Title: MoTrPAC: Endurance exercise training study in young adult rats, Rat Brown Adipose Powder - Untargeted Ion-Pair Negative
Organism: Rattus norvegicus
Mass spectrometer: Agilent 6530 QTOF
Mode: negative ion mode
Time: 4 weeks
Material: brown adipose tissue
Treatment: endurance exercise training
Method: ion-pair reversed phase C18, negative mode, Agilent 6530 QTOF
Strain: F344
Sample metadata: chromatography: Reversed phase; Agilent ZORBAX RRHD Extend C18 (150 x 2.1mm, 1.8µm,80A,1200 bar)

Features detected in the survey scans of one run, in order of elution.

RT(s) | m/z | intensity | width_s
483 | 78.954 | 4.1e3 | 6
483 | 462.962 | 4.1e3 | 4
483 | 447.951 | 3.8e3 | 6
483 | 370.044 | 2.7e3 | 5
483 | 466.003 | 2.5e3 | 6
483 | 902.555 | 2.3e3 | 5
483 | 450.994 | 2.1e3 | 9
484 | 468.978 | 2.5e3 | 6
484 | 453.967 | 2.4e3 | 6
487 | 214.182 | 4.7e3 | 13
487 | 234.976 | 3.5e3 | 23
488 | 766.161 | 4.0e3 | 4
491 | 161.914 | 3.8e3 | 22
492 | 299.006 | 4.0e3 | 23
493 | 141.017 | 3.5e3 | 24
493 | 222.952 | 3.3e3 | 19
495 | 217.003 | 6.4e3 | 23
495 | 219.978 | 4.8e3 | 22
495 | 306.051 | 2.5e3 | 8
496 | 143.992 | 3.8e3 | 24
497 | 349.045 | 2.4e3 | 7
499 | 134.047 | 4.8e3 | 5
500 | 356.104 | 3.2e3 | 6
500 | 381.009 | 2.9e3 | 23
501 | 296.082 | 2.2e3 | 6
502 | 358.198 | 2.5e3 | 9
502 | 519.049 | 2.5e3 | 6
503 | 225.927 | 4.1e3 | 22
503 | 116.929 | 2.2e3 | 23
504 | 354.134 | 4.1e3 | 5
507 | 420.042 | 5.7e3 | 5
507 | 671.137 | 3.9e3 | 4
507 | 669.121 | 3.5e3 | 5
507 | 273.997 | 3.0e3 | 4
508 | 211.002 | 5.2e3 | 12
508 | 321.049 | 3.7e3 | 5
509 | 680.112 | 1.1e4 | 4
509 | 704.110 | 3.2e3 | 5
509 | 360.072 | 3.1e3 | 7
510 | 1027.176 | 8.4e3 | 4
510 | 1029.190 | 7.9e3 | 4
510 | 509.994 | 6.6e3 | 16
510 | 668.113 | 3.7e3 | 5
511 | 504.045 | 8.4e3 | 10
511 | 791.088 | 7.0e3 | 9
511 | 1073.154 | 5.0e3 | 8
511 | 1096.102 | 5.0e3 | 9
511 | 707.136 | 4.9e3 | 5
511 | 507.020 | 4.8e3 | 12
511 | 670.093 | 3.7e3 | 9
511 | 897.116 | 2.5e3 | 8
512 | 1055.200 | 9.4e3 | 7
512 | 1062.666 | 8.7e3 | 8
512 | 78.960 | 8.0e3 | 8
512 | 361.074 | 6.0e3 | 8
512 | 59.880 | 5.4e3 | 5
512 | 1059.158 | 5.2e3 | 7
512 | 60.010 | 4.6e3 | 5
512 | 59.908 | 4.5e3 | 4
512 | 96.970 | 4.3e3 | 8
512 | 61.062 | 4.3e3 | 5
512 | 60.117 | 4.3e3 | 5
512 | 885.625 | 4.1e3 | 7
512 | 124.245 | 3.8e3 | 4
512 | 1056.188 | 3.7e3 | 9
512 | 79.267 | 3.6e3 | 5
512 | 1081.138 | 3.5e3 | 9
512 | 61.115 | 3.5e3 | 4
512 | 63.454 | 3.4e3 | 6
512 | 59.802 | 3.4e3 | 5
512 | 888.631 | 3.0e3 | 9
512 | 89.743 | 2.9e3 | 5
512 | 61.221 | 2.8e3 | 5
512 | 61.010 | 2.8e3 | 5
512 | 81.812 | 2.6e3 | 5
512 | 62.333 | 2.5e3 | 6
512 | 102.238 | 2.3e3 | 4
512 | 63.374 | 2.2e3 | 5
512 | 80.685 | 2.2e3 | 4
512 | 100.808 | 2.2e3 | 4
513 | 59.959 | 9.6e3 | 5
513 | 793.045 | 7.0e3 | 9
513 | 61.617 | 5.0e3 | 5
513 | 1070.148 | 4.4e3 | 6
513 | 443.986 | 4.2e3 | 9
513 | 61.696 | 4.1e3 | 6
513 | 60.038 | 3.9e3 | 5
513 | 80.566 | 3.6e3 | 4
513 | 61.167 | 3.6e3 | 5
513 | 79.209 | 2.9e3 | 4
513 | 61.857 | 2.8e3 | 5
513 | 63.294 | 2.8e3 | 6
513 | 62.227 | 2.8e3 | 5
513 | 80.507 | 2.7e3 | 4
513 | 91.794 | 2.6e3 | 5
513 | 80.624 | 2.5e3 | 5
513 | 459.195 | 2.5e3 | 5
513 | 61.776 | 2.5e3 | 5
513 | 663.133 | 2.5e3 | 7
513 | 146.084 | 2.5e3 | 6
513 | 606.086 | 2.4e3 | 11
513 | 81.872 | 2.3e3 | 5
513 | 62.280 | 2.3e3 | 6
513 | 672.127 | 2.3e3 | 4
514 | 303.081 | 8.4e3 | 8
514 | 368.038 | 7.2e3 | 11
514 | 737.084 | 4.1e3 | 10
514 | 1140.106 | 3.3e3 | 9
514 | 896.616 | 3.2e3 | 8
514 | 1160.140 | 3.1e3 | 9
514 | 666.109 | 2.9e3 | 8
514 | 319.037 | 2.9e3 | 6
514 | 1080.137 | 2.6e3 | 9
514 | 316.076 | 2.3e3 | 6
514 | 899.624 | 2.3e3 | 9
514 | 1074.155 | 2.2e3 | 8
515 | 432.036 | 1.1e4 | 13
515 | 300.106 | 4.5e3 | 8
516 | 794.060 | 8.4e3 | 12
516 | 325.108 | 6.9e3 | 7
516 | 438.126 | 6.1e3 | 7
516 | 513.037 | 6.0e3 | 14
516 | 450.041 | 5.0e3 | 12
516 | 1169.120 | 4.7e3 | 7
516 | 461.997 | 4.5e3 | 10
516 | 722.194 | 4.4e3 | 5
516 | 1163.103 | 4.2e3 | 13
516 | 1100.115 | 3.9e3 | 10
516 | 731.077 | 3.7e3 | 12
516 | 526.028 | 3.6e3 | 13
516 | 815.027 | 2.8e3 | 12
517 | 510.062 | 6.7e3 | 12
517 | 813.074 | 4.5e3 | 11
517 | 816.045 | 2.9e3 | 13
518 | 656.175 | 1.1e4 | 5
518 | 885.056 | 5.7e3 | 7
518 | 546.064 | 3.6e3 | 6
518 | 532.044 | 2.4e3 | 17
519 | 516.011 | 9.6e3 | 15
519 | 394.090 | 6.6e3 | 5
519 | 130.944 | 3.9e3 | 27
519 | 411.042 | 3.2e3 | 4
520 | 1037.929 | 6.0e3 | 3
520 | 955.971 | 3.8e3 | 3
520 | 879.039 | 2.5e3 | 13
520 | 1011.310 | 2.5e3 | 15
521 | 855.227 | 7.8e3 | 6
521 | 594.972 | 3.0e3 | 17
522 | 161.914 | 4.1e3 | 22
522 | 600.989 | 3.5e3 | 22
524 | 219.978 | 3.9e3 | 23
524 | 299.006 | 2.9e3 | 22
525 | 685.966 | 3.0e3 | 19
525 | 222.952 | 2.7e3 | 21
526 | 869.213 | 8.4e3 | 5
527 | 330.062 | 3.4e3 | 6
528 | 217.003 | 7.0e3 | 23
530 | 225.927 | 4.2e3 | 20
530 | 59.015 | 3.5e3 | 26
531 | 141.017 | 3.6e3 | 24
531 | 381.010 | 2.4e3 | 24
532 | 476.094 | 6.3e3 | 6
532 | 326.193 | 2.3e3 | 24
533 | 280.159 | 3.1e3 | 23
534 | 339.096 | 2.3e3 | 8
537 | 143.991 | 2.9e3 | 22
538 | 301.981 | 2.2e3 | 26
539 | 124.984 | 3.7e3 | 9
539 | 413.022 | 3.3e3 | 4
539 | 675.108 | 2.2e3 | 4
540 | 582.190 | 1.1e4 | 4
541 | 980.188 | 7.6e3 | 5
541 | 940.199 | 7.4e3 | 4
541 | 656.112 | 5.0e3 | 10
541 | 734.066 | 3.1e3 | 10
541 | 671.076 | 2.9e3 | 10
541 | 1002.171 | 2.7e3 | 3
541 | 740.087 | 2.5e3 | 3
541 | 677.089 | 2.4e3 | 11
543 | 607.116 | 2.6e3 | 11
544 | 305.070 | 6.6e3 | 7
544 | 844.359 | 3.0e3 | 9
544 | 917.221 | 2.8e3 | 6
544 | 1090.755 | 2.4e3 | 7
545 | 667.065 | 6.5e3 | 9
545 | 306.076 | 3.9e3 | 8
545 | 482.103 | 2.2e3 | 6
546 | 731.104 | 2.3e3 | 8
547 | 1194.785 | 4.6e3 | 4
547 | 657.108 | 2.9e3 | 7
547 | 651.095 | 2.7e3 | 10
547 | 417.070 | 2.6e3 | 4
547 | 1115.268 | 2.4e3 | 4
548 | 1188.256 | 6.1e3 | 4
548 | 1029.219 | 5.9e3 | 4
548 | 247.057 | 4.0e3 | 5
548 | 773.198 | 3.3e3 | 6
548 | 683.108 | 2.7e3 | 4
548 | 740.085 | 2.6e3 | 6
549 | 485.102 | 7.4e3 | 6
